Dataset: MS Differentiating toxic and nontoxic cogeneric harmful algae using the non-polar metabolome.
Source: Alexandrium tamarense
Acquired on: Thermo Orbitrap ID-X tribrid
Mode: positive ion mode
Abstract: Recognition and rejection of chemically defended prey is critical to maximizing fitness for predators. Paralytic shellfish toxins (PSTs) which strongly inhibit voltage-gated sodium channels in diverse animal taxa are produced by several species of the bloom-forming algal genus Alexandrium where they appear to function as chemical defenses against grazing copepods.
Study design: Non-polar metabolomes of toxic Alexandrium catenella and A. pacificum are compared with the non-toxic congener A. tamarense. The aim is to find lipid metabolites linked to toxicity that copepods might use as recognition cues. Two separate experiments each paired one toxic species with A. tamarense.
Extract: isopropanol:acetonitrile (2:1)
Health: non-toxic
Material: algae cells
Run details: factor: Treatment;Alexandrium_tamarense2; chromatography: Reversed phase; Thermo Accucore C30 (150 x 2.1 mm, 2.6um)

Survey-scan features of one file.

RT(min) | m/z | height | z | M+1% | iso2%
5.08 | 313.274 | 7.0e5 | 1 | 19 | -
5.09 | 660.556 | 2.8e6 | 1 | 43 | -
5.09 | 588.499 | 1.9e6 | 1 | 41 | 9
5.09 | 1251.971 | 1.6e6 | 1 | 97 | 37
5.09 | 615.498 | 1.6e6 | - | - | -
5.09 | 287.201 | 8.2e5 | 1 | 22 | -
5.09 | 597.488 | 6.1e5 | 1 | 59 | -
5.09 | 917.670 | 5.8e5 | - | - | -
5.09 | 630.546 | 1.1e6 | 1 | 37 | -
5.10 | 1024.724 | 7.4e5 | 1 | 80 | 28
5.10 | 928.724 | 6.5e5 | 1 | 57 | 20
5.11 | 994.713 | 1.3e6 | - | - | -
5.11 | 774.601 | 6.2e5 | 1 | 52 | -
5.11 | 1052.755 | 6.1e5 | 1 | 79 | -
5.12 | 916.666 | 9.8e5 | - | - | -
5.12 | 971.637 | 9.7e5 | 1 | 66 | 27
5.13 | 800.617 | 6.2e5 | - | - | -
5.13 | 1142.823 | 5.9e5 | 1 | 79 | 41
5.14 | 1006.771 | 2.8e6 | 1 | 72 | 25
5.14 | 936.692 | 2.4e6 | 1 | 67 | 20
5.14 | 964.724 | 2.0e6 | 1 | 63 | 26
5.14 | 1020.786 | 1.9e6 | 1 | 62 | 25
5.14 | 663.496 | 1.7e6 | 1 | 46 | 13
5.14 | 686.572 | 8.5e5 | 1 | 54 | -
5.15 | 606.546 | 3.5e6 | 1 | 36 | -
5.15 | 684.203 | 2.7e6 | 1 | 37 | 33
5.15 | 735.661 | 2.3e6 | 1 | 47 | 13
5.15 | 620.682 | 8.5e5 | 1 | 41 | 11
5.15 | 941.648 | 7.6e5 | 1 | 55 | 16
5.17 | 703.602 | 1.5e6 | 1 | 49 | 8
5.18 | 616.497 | 1.7e6 | 1 | 42 | 6
5.18 | 583.470 | 1.3e6 | 1 | 43 | 11
5.18 | 717.618 | 9.6e5 | 1 | 48 | 10
5.18 | 1030.770 | 6.3e5 | 1 | 70 | 21
5.19 | 784.588 | 2.6e6 | 1 | 54 | 18
5.19 | 762.680 | 1.2e6 | 1 | 25 | -
5.19 | 693.578 | 1.0e6 | 1 | 51 | 13
5.19 | 789.543 | 6.4e5 | 1 | 55 | 22
5.20 | 995.716 | 9.5e5 | - | - | -
5.20 | 582.509 | 7.0e5 | 1 | 39 | -
